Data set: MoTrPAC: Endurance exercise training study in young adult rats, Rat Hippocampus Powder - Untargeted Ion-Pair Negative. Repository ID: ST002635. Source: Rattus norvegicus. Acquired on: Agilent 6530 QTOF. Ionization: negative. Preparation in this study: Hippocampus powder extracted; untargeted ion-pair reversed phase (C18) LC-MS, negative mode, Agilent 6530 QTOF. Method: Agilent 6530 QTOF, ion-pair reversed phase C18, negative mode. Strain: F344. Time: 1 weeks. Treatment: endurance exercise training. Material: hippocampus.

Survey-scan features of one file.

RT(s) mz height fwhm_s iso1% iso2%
440 173.008 8.8e2 4 - -
441 667.077 1.7e3 8 - -
441 217.003 1.1e3 7 - -
441 949.088 1.1e3 8 - -
441 404.046 1.0e3 7 - -
442 604.056 3.1e3 8 24 -
443 502.015 1.5e3 11 - -
443 602.998 1.3e3 10 - -
443 276.943 9.8e2 6 - -
443 527.013 9.2e2 13 - -
443 556.976 8.6e2 10 - -
444 505.001 2.2e3 12 - -
444 508.031 1.4e3 11 - -
444 611.146 1.3e3 31 - -
444 724.009 8.8e2 10 - -
445 982.020 1.7e3 43 - -
445 422.998 1.6e3 11 - -
445 580.985 1.5e3 8 50 -
445 498.984 1.4e3 8 - -
445 604.969 9.7e2 10 - -
445 598.958 8.5e2 6 - -
446 520.993 1.1e3 12 - -
447 700.118 2.2e3 6 39 -
447 552.064 1.2e3 9 - -
447 608.997 1.0e3 6 - -
447 507.001 9.9e2 15 - -
448 59.015 1.8e3 16 - -
448 574.044 1.7e3 5 - -
448 474.972 1.0e3 6 - -
449 1024.005 3.6e3 7 33 -
449 637.009 1.1e3 10 - -
449 540.987 1.0e3 11 - -
450 103.004 3.0e3 8 - -
450 600.973 1.4e3 16 - -
450 489.042 1.3e3 12 - -
450 892.120 1.1e3 6 - -
451 229.010 2.6e3 8 - -
451 481.001 2.6e3 9 - -
451 606.991 1.9e3 10 - -
451 550.112 1.4e3 5 - -
451 542.975 9.0e2 16 - -
452 187.981 2.8e3 5 - -
452 350.110 2.2e3 8 - -
452 625.160 1.7e3 6 - -
452 437.004 1.2e3 8 - -
452 628.983 1.2e3 4 - -
453 532.994 1.0e3 12 - -
453 572.092 8.8e2 5 - -
454 511.018 1.6e3 13 - -
454 982.024 1.4e3 8 - -
454 572.985 1.4e3 13 - -
454 524.971 9.9e2 7 - -
454 490.987 9.3e2 17 - -
455 1037.931 1.6e3 15 - -
456 1051.947 2.8e3 26 30 -
456 463.012 2.2e3 19 - -
456 982.015 1.4e3 26 - -
456 381.009 1.2e3 18 - -
456 217.003 1.0e3 14 - -
456 654.990 1.0e3 10 - -
456 579.001 9.1e2 8 - -
456 131.944 9.0e2 16 - -
457 116.929 3.3e3 18 - -
457 132.924 1.7e3 9 - -
457 214.181 1.6e3 14 - -
457 497.002 1.3e3 18 - -
457 99.926 1.1e3 13 - -
457 516.953 9.7e2 16 - -
457 598.951 9.0e2 13 - -
457 115.921 8.9e2 18 - -
458 374.993 1.2e3 8 - -
458 1038.933 1.1e3 28 - -
458 221.030 1.0e3 7 - -
458 956.975 9.6e2 15 - -
459 580.985 1.2e3 7 - -
459 454.173 1.1e3 17 - -
459 604.972 1.1e3 8 - -
459 522.966 1.0e3 8 - -
460 498.985 1.4e3 10 - -
460 141.017 1.1e3 7 - -
460 555.030 1.1e3 5 - -
460 456.995 9.6e2 18 - -
460 119.948 9.2e2 13 - -
461 400.081 2.4e3 6 - -
461 482.083 2.2e3 6 - -
461 587.004 1.6e3 11 - -
461 511.023 1.4e3 12 - -
461 608.118 1.1e3 8 - -
461 390.143 9.5e2 15 - -
461 605.975 9.5e2 9 - -
461 372.168 9.2e2 17 - -
461 407.021 8.9e2 6 - -
461 554.149 8.9e2 9 - -
461 503.040 8.6e2 6 - -
462 704.119 2.7e3 4 - -
462 660.110 2.6e3 9 - -
462 682.134 1.6e3 8 - -
462 489.035 1.5e3 14 - -
462 480.984 1.4e3 8 - -
462 511.228 1.4e3 5 - -
462 577.013 1.0e3 5 - -
462 378.188 9.8e2 7 - -
462 678.128 9.5e2 4 - -
462 340.993 9.2e2 11 - -
463 445.010 2.6e3 9 - -
463 607.027 2.4e3 5 - -
463 520.996 2.3e3 11 - -
463 527.013 1.9e3 11 - -
463 602.999 1.7e3 13 - -
463 563.060 1.6e3 7 - -
463 358.947 1.3e3 12 - -
463 682.092 1.2e3 8 - -
463 476.067 1.1e3 6 - -
463 469.027 1.1e3 17 - -
463 598.956 1.0e3 7 - -
463 793.021 9.2e2 13 - -
464 585.044 3.3e3 7 21 -
464 438.993 3.1e3 7 - -
464 363.007 2.6e3 8 - -
464 563.012 2.0e3 7 - -
464 303.033 1.7e3 7 - -
464 889.036 1.6e3 8 - -
464 473.145 1.4e3 8 - -
464 584.994 1.3e3 6 - -
464 666.999 1.2e3 10 - -
464 356.994 9.7e2 6 - -
464 496.194 9.6e2 8 - -
465 823.044 1.8e3 6 - -
465 578.194 1.7e3 7 - -
465 617.020 1.3e3 5 - -
466 429.021 3.1e3 7 - -
466 801.063 1.6e3 7 48 -
466 548.096 1.4e3 5 - -
466 548.974 1.2e3 6 - -
466 867.055 1.2e3 8 - -
466 96.970 1.2e3 10 - -
466 481.059 8.7e2 8 - -
467 451.003 2.7e3 6 - -
467 711.027 1.9e3 6 - -
467 733.013 1.5e3 6 - -
467 168.991 1.3e3 8 - -
467 620.993 8.8e2 8 - -
468 512.968 1.3e3 5 - -
470 887.050 1.6e3 6 - -
470 702.133 1.3e3 6 - -
471 605.040 4.0e3 8 37 -
471 1121.051 1.9e3 6 - -
471 865.067 1.7e3 6 - -
471 627.066 1.6e3 5 - -
471 536.990 1.5e3 5 - -
471 599.987 1.3e3 6 - -
471 481.017 1.3e3 8 - -
471 621.007 1.0e3 5 - -
471 1143.036 9.8e2 10 - -
471 985.000 9.2e2 9 - -
472 839.041 3.8e3 7 42 -
472 861.026 3.5e3 7 36 -
472 268.916 2.6e3 9 - -
472 767.023 2.0e3 9 - -
472 503.000 1.8e3 7 - -
472 471.040 1.6e3 6 - -
472 797.021 1.4e3 7 - -
472 553.045 1.4e3 7 - -
472 1135.021 1.4e3 9 64 44
472 775.035 1.3e3 7 62 -
472 627.019 1.3e3 8 - -
472 1099.072 1.2e3 5 - -
472 1036.037 1.1e3 6 99 -
472 713.012 1.1e3 6 - -
472 649.000 9.2e2 6 - -
472 1049.022 9.0e2 6 - -
473 754.024 3.7e3 6 - -
473 420.999 3.6e3 7 25 -
473 449.058 3.3e3 6 - -
473 691.028 3.1e3 6 45 -
473 427.015 2.3e3 7 - -
473 429.989 2.1e3 6 - -
473 1163.082 2.0e3 6 43 -
473 1009.047 1.9e3 6 - -
473 685.005 1.8e3 18 - -
473 1116.004 1.7e3 7 - -
473 1113.038 1.7e3 6 - -
473 1053.002 1.5e3 6 - -
473 706.993 1.5e3 7 - -
473 1040.038 1.5e3 39 - -
473 423.970 1.5e3 7 - -
473 442.987 1.1e3 9 - -
473 791.093 1.1e3 5 - -
473 724.996 1.0e3 6 - -
473 967.016 1.0e3 6 - -
473 542.953 8.6e2 5 - -
474 1185.056 2.6e3 6 40 -
474 1031.030 2.1e3 6 - -
474 789.005 1.8e3 8 - -
474 509.017 1.6e3 7 - -
474 946.004 1.4e3 7 - -
474 769.991 1.2e3 6 - -
474 1101.047 9.8e2 6 - -
475 405.031 2.1e3 7 - -
475 748.007 1.8e3 5 - -
475 511.035 1.8e3 7 - -
475 524.984 1.7e3 6 - -
475 560.199 1.2e3 6 - -
475 530.997 1.1e3 8 - -
475 486.967 9.2e2 7 - -
476 939.988 8.7e2 11 - -
478 1054.015 2.1e3 8 - -
478 1032.034 2.0e3 7 - -
478 1010.053 2.0e3 11 - -
478 1041.033 1.7e3 10 - -
479 1078.023 3.2e3 3 - -
479 1071.050 3.1e3 5 68 -
479 434.042 1.8e3 5 - -
479 1094.029 1.6e3 10 - -
479 758.055 1.5e3 4 - -
479 709.021 1.4e3 4 - -
480 607.027 3.0e3 5 - -
480 717.019 2.9e3 5 - -
480 782.064 2.7e3 5 30 -
480 1087.023 1.6e3 5 - -
480 810.985 1.6e3 6 - -
481 622.037 3.8e3 5 34 -
481 1097.064 3.3e3 4 - -
481 797.074 3.0e3 5 44 -
481 1073.582 2.2e3 4 - -
481 1148.016 1.9e3 4 - -
481 1043.060 1.9e3 4 - -
481 431.988 1.7e3 5 - -
481 866.990 1.5e3 4 - -
481 902.555 1.3e3 4 - -
481 769.970 8.9e2 6 - -
481 933.239 8.9e2 5 - -
482 1112.072 3.4e3 5 - -
482 1084.070 2.8e3 3 54 -
482 1091.574 2.8e3 4 - -
482 363.029 2.7e3 4 - -
482 384.006 2.7e3 5 - -
482 532.009 2.3e3 7 - -
482 910.058 2.1e3 4 - -
482 1065.044 2.0e3 5 - -
482 918.049 1.7e3 5 - -
482 851.980 1.3e3 8 - -
482 468.980 1.1e3 5 - -
482 784.984 1.1e3 4 - -
482 790.994 1.0e3 6 - -
482 829.996 8.9e2 4 - -
484 697.092 1.3e3 5 - -
484 1082.135 1.0e3 6 - -
484 734.080 1.0e3 8 - -
485 817.057 3.9e3 6 - -
485 769.073 3.9e3 4 - -
485 733.086 2.9e3 3 - -
485 763.062 2.9e3 3 - -
485 1134.131 2.2e3 4 34 -
485 460.022 2.2e3 5 - -
485 384.033 2.1e3 4 - -
485 867.047 2.0e3 5 - -
485 1154.110 2.0e3 5 - -
485 1126.117 1.6e3 4 77 -
485 432.019 1.5e3 5 - -
485 854.051 1.4e3 5 - -
485 916.276 1.4e3 5 - -
485 1124.092 1.3e3 4 - -
485 1093.111 1.3e3 4 - -
485 542.022 1.1e3 5 - -
486 917.050 2.1e3 7 - -
486 1140.104 1.3e3 4 - -
487 852.039 8.8e2 9 - -
488 983.994 3.2e3 30 - -
488 422.998 1.2e3 11 - -
489 699.074 1.1e3 9 - -
489 721.055 1.1e3 10 - -
490 1051.946 1.0e3 24 67 -
493 587.005 9.3e2 20 - -
493 161.914 8.8e2 10 - -
494 554.205 1.3e3 7 - -
496 115.921 1.0e3 10 - -
499 134.047 1.1e3 8 - -
500 59.015 9.6e2 10 - -
501 434.072 2.9e3 8 31 -
501 797.130 1.2e3 7 - -
501 1033.988 1.0e3 10 - -
502 463.012 1.3e3 22 - -
502 658.261 1.0e3 10 - -
502 447.030 8.9e2 8 - -
503 387.026 9.1e2 10 - -
503 519.048 9.0e2 7 - -
503 545.011 8.6e2 19 - -
504 132.924 8.9e2 7 - -
505 505.001 1.0e3 13 - -
505 984.994 1.0e3 13 - -
506 130.945 1.5e3 5 - -
508 781.135 1.9e3 7 - -
508 453.016 1.4e3 17 - -
509 1096.102 4.0e3 12 - -
509 368.039 2.7e3 13 - -
509 1081.642 2.2e3 10 - -
509 1101.119 2.0e3 4 - -
509 1092.631 1.5e3 10 - -
509 666.103 1.3e3 10 - -
509 795.064 1.2e3 14 - -
509 66.869 1.2e3 7 - -
510 1070.149 3.8e3 10 41 -
510 61.697 3.1e3 9 - -
510 1059.659 2.7e3 9 - -
510 897.115 1.8e3 11 - -
510 628.090 1.7e3 7 - -
510 63.614 1.7e3 10 - -
510 885.627 1.7e3 10 - -
510 1161.143 1.6e3 12 - -
510 1077.182 1.5e3 10 - -
510 1013.163 1.2e3 6 - -
510 51.228 1.2e3 7 - -
510 953.146 1.1e3 12 - -
510 106.382 1.1e3 9 - -
510 66.540 9.6e2 8 - -
511 79.269 3.2e3 4 - -
511 61.063 2.6e3 7 - -
511 61.221 2.6e3 6 - -
511 59.854 2.2e3 6 - -
511 89.836 1.9e3 4 - -
511 100.744 1.9e3 5 - -
511 707.138 1.7e3 8 - -
511 62.175 1.6e3 8 - -
511 102.108 1.6e3 5 - -
511 125.731 1.5e3 5 - -
511 670.093 1.5e3 13 - -
511 62.015 1.3e3 9 - -
511 576.075 1.3e3 11 - -
511 83.185 1.2e3 6 - -
511 60.906 1.1e3 9 - -
511 63.186 1.1e3 6 - -
511 93.864 1.1e3 6 - -
511 81.755 1.0e3 6 - -
511 1140.105 9.6e2 11 - -
511 76.043 8.7e2 4 - -
511 76.086 8.6e2 5 - -
512 60.117 3.6e3 6 - -
512 59.881 3.2e3 7 - -
512 61.618 3.1e3 7 - -
512 61.115 3.0e3 6 - -
512 61.168 2.9e3 7 - -
512 60.065 2.8e3 5 - -
512 124.245 2.8e3 6 - -
512 80.566 2.7e3 7 - -
512 79.328 2.5e3 5 - -
512 61.777 2.3e3 7 - -
512 79.210 2.3e3 6 - -
512 80.684 2.2e3 4 - -
512 89.745 2.2e3 5 - -
512 80.625 1.9e3 7 - -
512 102.239 1.9e3 5 - -
512 89.652 1.9e3 4 - -
512 102.173 1.8e3 6 - -
512 100.809 1.8e3 4 - -
512 61.010 1.8e3 8 - -
512 61.857 1.7e3 7 - -
512 91.703 1.6e3 6 - -
512 100.872 1.6e3 5 - -
512 124.457 1.6e3 6 - -
512 75.179 1.6e3 4 - -
512 79.442 1.6e3 4 - -
512 125.870 1.5e3 5 - -
512 107.579 1.5e3 5 - -
512 90.814 1.5e3 4 - -
512 60.747 1.5e3 4 - -
512 81.812 1.3e3 6 - -
512 64.747 1.1e3 6 - -
512 127.360 1.0e3 6 - -
512 124.140 1.0e3 4 - -
512 108.579 9.0e2 4 - -
513 59.802 3.9e3 6 - -
513 60.010 3.3e3 5 - -
513 59.907 3.1e3 6 - -
513 587.148 3.1e3 8 - -
513 91.794 2.1e3 7 - -
513 62.281 2.1e3 8 - -
513 1098.101 1.9e3 12 49 -
513 61.538 1.7e3 7 - -
513 793.047 1.7e3 11 - -
513 127.429 1.5e3 7 - -
513 63.401 1.3e3 7 - -
513 103.678 1.3e3 7 - -
513 102.369 1.1e3 4 - -
513 1054.198 9.7e2 9 - -
513 126.794 9.6e2 5 - -
513 64.663 9.0e2 6 - -
514 1059.157 3.6e3 7 41 -
514 888.633 3.3e3 9 61 -
514 504.046 3.2e3 13 25 -
514 899.623 2.8e3 11 59 -
514 1070.650 2.7e3 10 - -
514 896.617 2.3e3 10 47 -
514 62.334 2.2e3 7 - -
514 63.294 2.0e3 8 - -
514 52.855 1.5e3 5 - -
514 63.373 1.5e3 9 - -
514 461.998 1.4e3 13 - -
514 128.930 1.4e3 5 - -
514 63.535 1.4e3 8 - -
